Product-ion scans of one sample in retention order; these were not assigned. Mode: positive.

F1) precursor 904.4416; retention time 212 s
155.083=86
205.101=35
231.063=34
237.123=113
294.137=43
302.145=150
330.129=315
331.128=40
391.196=999
392.200=210
393.202=41
401.162=338
402.166=50
403.166=31
415.175=42
486.249=48
504.276=58
514.250=112

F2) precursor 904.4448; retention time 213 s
120.086=50
155.085=80
231.060=56
237.128=124
274.154=54
302.145=187
330.130=352
331.134=65
373.186=64
391.197=999
392.196=231
401.166=377
402.171=86
419.196=52
486.260=59
504.270=76
514.254=110
515.260=54

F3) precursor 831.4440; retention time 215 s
159.077=196
201.124=279
229.124=215
230.115=355
245.078=195
320.160=999
330.131=557
344.144=757
358.164=193
370.159=199
401.166=523
402.164=209
427.179=225
445.183=246
484.206=236
540.255=244
555.238=225
558.277=217

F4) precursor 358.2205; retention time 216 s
112.076=103
130.052=389
132.076=103
140.081=130
154.162=156
172.061=329
182.081=138
194.080=133
196.099=257
200.092=378
210.113=142
220.171=105
226.109=172
282.169=353
283.166=137
308.184=292
326.213=169
358.223=999

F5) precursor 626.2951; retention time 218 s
120.079=44
166.059=50
184.076=55
185.087=29
199.182=57
201.122=40
213.126=87
214.078=31
237.084=38
277.151=32
286.131=32
541.006=121
622.029=122
622.928=76
623.031=999
623.932=40
624.036=379
624.320=39

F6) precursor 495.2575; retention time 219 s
110.072=113
114.067=150
120.063=90
120.083=128
129.100=91
132.079=128
163.081=119
167.079=94
178.062=95
184.074=91
212.106=96
248.127=125
269.156=90
273.123=100
352.246=147
493.234=253
493.287=145
495.258=999

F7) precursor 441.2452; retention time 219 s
97.070=175
120.078=147
141.098=193
145.108=135
152.114=193
175.115=183
180.106=165
184.079=188
197.136=139
201.102=146
208.106=131
211.115=156
247.126=148
248.130=131
294.180=131
439.187=155
439.227=256
441.247=999

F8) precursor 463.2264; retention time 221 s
119.077=85
120.085=107
129.072=86
136.075=111
137.046=83
158.064=91
159.080=99
184.065=84
185.065=101
209.121=91
229.120=122
235.150=92
254.070=85
262.109=84
368.215=84
461.210=182
461.276=99
463.233=999

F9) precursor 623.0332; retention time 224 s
289.945=61
331.955=97
351.956=86
353.959=54
393.970=241
413.975=137
415.972=144
455.988=190
457.982=58
475.992=184
477.989=382
478.983=62
539.896=48
540.007=999
541.009=126
558.013=293
559.020=52
623.030=984

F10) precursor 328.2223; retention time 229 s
114.068=573
138.066=119
149.024=193
152.064=514
153.070=536
168.059=226
169.097=199
175.121=107
184.072=146
187.031=108
187.090=140
215.030=209
229.103=327
233.036=999
251.041=609
310.159=169
310.213=116
326.192=117

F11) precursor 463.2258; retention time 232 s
103.056=422
107.050=763
109.062=472
116.072=495
120.083=719
121.102=492
129.074=437
145.066=408
149.131=492
156.076=524
163.078=492
165.122=446
190.113=434
237.112=422
256.092=460
292.191=579
432.212=413
461.218=999

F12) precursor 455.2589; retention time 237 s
120.083=119
130.051=112
147.048=107
147.081=280
149.059=127
155.090=106
167.076=103
169.103=139
201.092=136
201.133=120
202.095=122
207.100=107
223.100=104
227.110=107
282.070=138
282.091=148
453.230=175
455.262=999

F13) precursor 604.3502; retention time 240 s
133.102=61
147.119=60
161.137=51
185.134=59
253.193=100
279.213=59
281.225=67
307.241=51
363.301=364
364.305=118
381.309=131
382.318=67
506.381=999
507.385=369
508.388=51
524.394=686
525.396=269
526.392=60

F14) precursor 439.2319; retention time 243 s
120.085=117
131.089=127
135.085=109
137.056=131
149.100=159
152.104=95
155.076=105
157.095=95
179.071=112
184.076=101
187.109=95
201.096=106
213.127=116
221.138=104
252.149=95
280.154=99
437.211=269
439.229=999

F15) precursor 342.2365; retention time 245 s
137.050=102
138.057=98
141.069=159
153.071=219
181.093=95
214.069=97
215.027=160
215.104=106
233.038=329
246.185=197
292.189=96
292.212=154
310.213=999
311.184=107
311.215=148
327.079=921
328.077=129
342.233=300

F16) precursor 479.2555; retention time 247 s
107.053=93
119.081=86
136.061=97
165.052=128
177.094=78
195.113=86
205.080=69
205.124=70
207.092=66
249.162=70
253.109=73
306.204=78
307.202=67
345.218=86
447.214=70
476.208=79
477.247=389
479.258=999

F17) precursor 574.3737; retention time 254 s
135.116=161
145.103=216
147.119=126
159.122=168
161.139=165
253.192=261
255.206=267
311.126=140
365.316=139
399.269=131
399.323=999
400.329=289
476.402=608
477.416=361
494.415=899
495.415=261
496.411=127
497.296=255

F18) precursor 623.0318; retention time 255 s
184.074=74
287.945=59
289.936=53
290.926=61
331.952=105
351.958=114
393.968=172
395.969=59
413.979=140
415.972=143
455.984=194
475.993=223
477.990=326
478.989=61
540.007=986
541.011=124
558.017=349
623.033=999

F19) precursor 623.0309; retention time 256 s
287.944=58
289.944=71
291.943=53
331.953=96
351.957=83
353.955=50
373.963=62
393.971=237
413.979=133
415.971=132
455.986=179
457.989=52
475.993=259
477.989=352
540.007=999
541.005=129
558.019=349
623.032=921

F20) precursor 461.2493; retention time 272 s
109.068=63
111.080=71
119.088=96
120.081=130
132.072=65
137.050=67
147.109=84
159.088=86
166.054=99
166.087=107
169.086=73
177.093=76
196.062=147
203.132=77
207.117=88
210.073=172
459.260=71
461.246=999

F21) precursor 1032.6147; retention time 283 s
339.266=54
381.314=78
399.321=225
400.333=81
417.335=551
418.335=99
435.344=92
453.357=175
454.364=81
464.107=35
464.280=999
465.288=336
466.280=83
482.221=43
482.295=152
483.295=71
500.300=39
952.664=35

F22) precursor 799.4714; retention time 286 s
399.325=164
400.331=49
417.335=999
418.338=301
419.340=52
435.347=34
497.291=160
498.296=58

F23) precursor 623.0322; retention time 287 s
287.946=54
289.943=90
331.955=121
351.961=77
353.956=61
393.969=238
395.964=48
413.976=163
415.973=153
455.987=196
457.986=81
475.996=235
477.989=392
478.983=53
540.005=999
541.008=117
558.018=326
623.031=912

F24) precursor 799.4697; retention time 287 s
381.313=22
399.325=188
400.328=54
417.334=999
418.338=290
419.338=47
435.345=41
453.359=21
497.291=163
498.299=51

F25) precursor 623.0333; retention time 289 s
125.994=59
289.944=69
291.943=69
331.955=141
351.961=96
353.958=58
393.970=255
413.981=189
415.969=153
455.988=198
457.981=75
475.995=311
477.988=419
478.980=54
540.005=981
541.014=139
558.017=398
623.034=999

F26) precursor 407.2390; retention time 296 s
105.071=51
119.088=53
129.066=62
131.088=58
143.085=72
145.105=87
151.119=49
153.057=47
155.089=81
157.100=50
161.094=50
167.089=71
205.081=57
221.114=60
389.227=47
405.144=60
405.223=347
407.242=999

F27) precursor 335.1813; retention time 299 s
109.069=52
111.045=62
121.105=66
129.068=101
131.087=56
137.065=47
143.090=122
145.104=94
157.101=61
161.099=58
171.106=92
173.099=62
185.100=73
187.112=74
187.142=55
195.123=48
317.158=47
335.181=999

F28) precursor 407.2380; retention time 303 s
129.067=73
131.090=61
133.101=46
135.046=53
143.092=55
145.100=46
149.094=52
155.090=66
161.093=71
185.070=67
187.114=46
189.126=70
197.132=52
207.139=52
223.097=46
266.126=68
405.221=414
407.238=999

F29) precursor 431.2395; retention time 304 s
107.092=80
133.062=70
137.022=66
137.047=253
145.108=96
149.060=83
155.073=76
169.102=74
175.152=83
177.089=105
209.118=80
223.135=74
241.192=65
243.086=91
265.105=74
335.179=83
429.223=175
431.241=999

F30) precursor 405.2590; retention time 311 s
117.074=410
119.088=466
129.073=410
137.059=676
143.083=453
145.106=389
157.111=518
159.083=487
169.103=460
179.064=577
179.108=404
211.112=537
237.140=389
239.091=897
277.144=423
376.283=438
403.190=999
403.235=996

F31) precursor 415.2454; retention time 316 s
105.072=181
107.054=169
117.069=266
119.087=110
121.102=144
131.086=172
139.072=115
145.107=155
159.071=121
165.059=102
165.087=100
177.097=114
189.093=117
189.122=109
221.122=134
324.329=116
413.219=171
415.244=999

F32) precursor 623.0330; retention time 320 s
289.942=56
329.956=56
331.955=106
351.956=51
353.958=50
393.969=204
395.972=51
413.980=130
415.969=108
455.985=194
457.978=91
475.992=185
477.991=364
478.982=58
540.004=999
541.012=160
558.018=297
623.033=974

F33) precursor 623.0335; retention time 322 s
289.942=58
329.954=51
331.953=94
351.952=72
391.976=47
393.967=207
395.962=60
413.978=152
415.974=124
455.985=185
457.987=78
475.994=220
477.990=366
478.987=48
540.005=999
541.005=131
558.016=326
623.032=888

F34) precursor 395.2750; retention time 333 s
95.087=126
105.068=93
107.089=114
131.085=132
135.117=84
141.074=87
147.045=76
147.080=107
149.100=79
153.071=83
155.082=138
157.105=117
159.124=96
183.116=91
201.121=127
250.219=115
393.234=114
395.276=999

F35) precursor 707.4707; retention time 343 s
249.187=37
277.182=321
278.182=39
295.133=28
295.192=105
296.190=23
309.205=86
331.262=62
349.198=855
349.268=22
350.201=167
351.204=27
371.184=22
379.209=417
380.215=93
381.259=999
382.261=193
383.266=30

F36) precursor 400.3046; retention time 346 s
117.072=824
129.072=253
131.087=727
133.068=234
133.104=231
135.082=243
141.071=290
143.088=334
145.102=703
155.089=343
157.103=680
159.084=345
159.118=999
161.093=275
169.102=377
173.135=509
183.118=553
201.129=690

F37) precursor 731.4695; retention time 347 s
184.061=36
349.198=171
350.206=56
381.259=32
403.243=31
405.259=999
406.264=267
407.255=38
419.275=25

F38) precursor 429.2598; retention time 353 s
95.089=66
111.076=89
131.085=81
143.076=63
159.118=75
175.120=65
181.122=65
184.079=64
203.160=66
209.155=79
210.156=84
231.174=105
241.173=87
277.163=80
319.261=95
331.216=96
369.157=66
429.263=999

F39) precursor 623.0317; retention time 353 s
184.073=170
204.980=53
289.938=63
290.928=68
331.951=104
351.960=116
393.969=275
413.982=142
415.975=192
455.987=165
457.983=59
475.991=199
477.989=420
540.005=999
541.003=107
558.018=325
559.021=58
623.032=965

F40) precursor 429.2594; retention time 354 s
111.048=85
119.091=114
133.100=88
135.004=63
147.085=89
167.074=72
171.110=71
175.121=69
175.150=75
177.130=103
183.086=63
277.179=117
285.149=75
289.087=64
305.198=102
319.256=74
347.259=73
429.254=999

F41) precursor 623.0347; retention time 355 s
184.073=137
269.935=64
287.951=66
289.940=67
291.938=60
331.954=141
351.954=86
393.971=201
413.974=149
415.974=143
455.992=207
475.992=268
477.992=417
478.975=73
540.008=999
541.015=128
558.018=275
623.034=932

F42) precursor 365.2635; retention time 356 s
107.049=70
119.089=101
121.104=65
129.071=83
149.097=73
159.084=75
171.116=94
175.143=62
184.073=64
185.134=89
187.120=68
187.145=68
199.145=69
201.125=124
215.183=63
363.206=177
363.253=69
363.336=999

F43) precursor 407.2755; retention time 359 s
105.068=70
107.047=63
111.098=61
117.073=61
133.105=77
147.119=82
149.092=95
153.057=70
167.065=92
184.073=115
189.167=72
204.117=61
235.126=110
250.216=61
313.203=66
405.202=100
405.259=634
407.278=999

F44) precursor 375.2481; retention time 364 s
105.075=57
133.102=67
137.032=44
137.052=79
137.096=88
143.087=131
145.092=44
145.110=72
149.138=80
157.088=54
159.079=53
161.134=51
173.118=51
292.178=44
356.263=61
373.202=59
373.241=52
375.246=999

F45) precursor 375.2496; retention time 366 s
97.068=42
107.055=38
135.123=39
145.100=36
147.115=31
149.036=34
173.115=40
173.137=52
193.099=34
193.129=39
197.136=33
229.122=35
231.148=40
235.101=31
244.138=40
356.273=38
373.230=52
375.247=999

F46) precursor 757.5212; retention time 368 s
167.056=24
184.074=87
299.061=34
363.223=29
375.247=491
376.253=139
377.251=28
405.259=999
406.262=284
407.272=65
409.291=104
419.275=65
420.280=30
431.274=29

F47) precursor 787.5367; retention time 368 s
184.073=39
365.270=21
403.247=29
405.258=999
406.262=257
407.262=38
409.289=131

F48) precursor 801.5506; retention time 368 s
184.073=46
331.178=23
365.274=28
369.240=26
379.279=21
403.237=28
405.136=25
405.258=999
406.263=170
407.272=59
409.216=24
409.288=182
410.300=34
417.256=96
418.255=50
419.274=698
420.276=183
421.233=82

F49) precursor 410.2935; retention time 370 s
106.076=173
109.105=178
131.089=241
133.072=209
137.067=187
147.089=250
177.103=184
181.129=169
205.076=180
215.158=314
217.124=167
217.150=191
261.145=184
265.189=184
275.242=268
287.240=182
347.261=340
410.289=999

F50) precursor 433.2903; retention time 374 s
113.104=48
149.105=51
184.069=50
184.094=54
205.115=52
216.074=46
217.089=47
223.116=44
264.258=45
273.196=48
286.201=73
287.282=54
343.227=54
365.210=46
391.384=44
402.206=46
431.266=232
433.287=999

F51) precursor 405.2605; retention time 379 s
95.090=42
109.106=47
152.114=52
157.104=60
187.148=39
205.109=47
220.104=64
258.981=38
327.226=38
331.182=98
332.156=59
332.194=98
339.126=42
340.270=57
341.281=54
403.242=42
403.286=97
405.259=999

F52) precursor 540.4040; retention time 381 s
104.110=763
105.097=102
106.092=60
111.086=58
125.002=64
155.003=53
181.025=68
184.073=999
185.077=86
312.121=245
313.125=56
361.266=52
404.314=117
412.247=56
412.282=58
476.231=79
508.271=77
540.399=307

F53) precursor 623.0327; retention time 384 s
291.940=62
329.954=61
331.952=117
351.959=69
393.970=183
395.967=63
413.973=152
415.974=109
455.988=173
457.979=85
475.993=177
477.988=434
478.985=68
539.864=56
540.004=999
541.007=149
558.017=348
623.031=855

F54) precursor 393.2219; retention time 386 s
120.093=45
135.119=52
147.095=63
149.024=103
155.105=49
157.100=55
184.073=103
188.918=46
192.143=305
193.119=61
209.145=46
278.213=72
317.191=47
324.252=45
361.202=116
362.204=55
362.268=47
393.221=999

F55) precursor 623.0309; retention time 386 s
269.938=81
291.938=73
309.948=68
331.952=141
351.959=101
353.954=72
393.971=288
413.977=194
415.969=139
455.987=202
457.985=101
475.998=190
477.989=366
478.984=80
540.005=990
541.009=138
558.015=319
623.031=999

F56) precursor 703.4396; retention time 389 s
184.074=907
185.078=46
339.226=21
355.277=27
363.211=999
364.214=201
365.228=22
373.237=47
389.265=28
408.226=23
419.278=25

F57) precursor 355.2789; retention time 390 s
109.070=81
111.046=66
137.060=999
149.101=105
157.102=74
161.128=65
163.111=68
179.109=178
181.121=72
184.070=75
203.181=79
213.166=80
231.171=142
249.183=130
275.246=71
277.181=466
295.195=73
355.276=275

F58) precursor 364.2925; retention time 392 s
107.088=103
119.089=85
121.103=118
123.082=169
135.081=139
145.102=73
149.098=114
161.132=98
163.150=136
165.128=130
175.148=76
179.142=181
191.144=172
285.259=99
303.265=591
304.268=167
331.261=999
332.264=217

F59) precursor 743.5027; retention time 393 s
184.072=20
363.213=999
364.216=235
365.212=40
403.280=227
404.285=84

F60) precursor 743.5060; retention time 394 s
184.077=52
363.211=999
364.215=201
365.139=43
365.224=74
403.281=450
404.285=148
405.297=22

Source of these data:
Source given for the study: animalia
MS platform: maXis
Preparation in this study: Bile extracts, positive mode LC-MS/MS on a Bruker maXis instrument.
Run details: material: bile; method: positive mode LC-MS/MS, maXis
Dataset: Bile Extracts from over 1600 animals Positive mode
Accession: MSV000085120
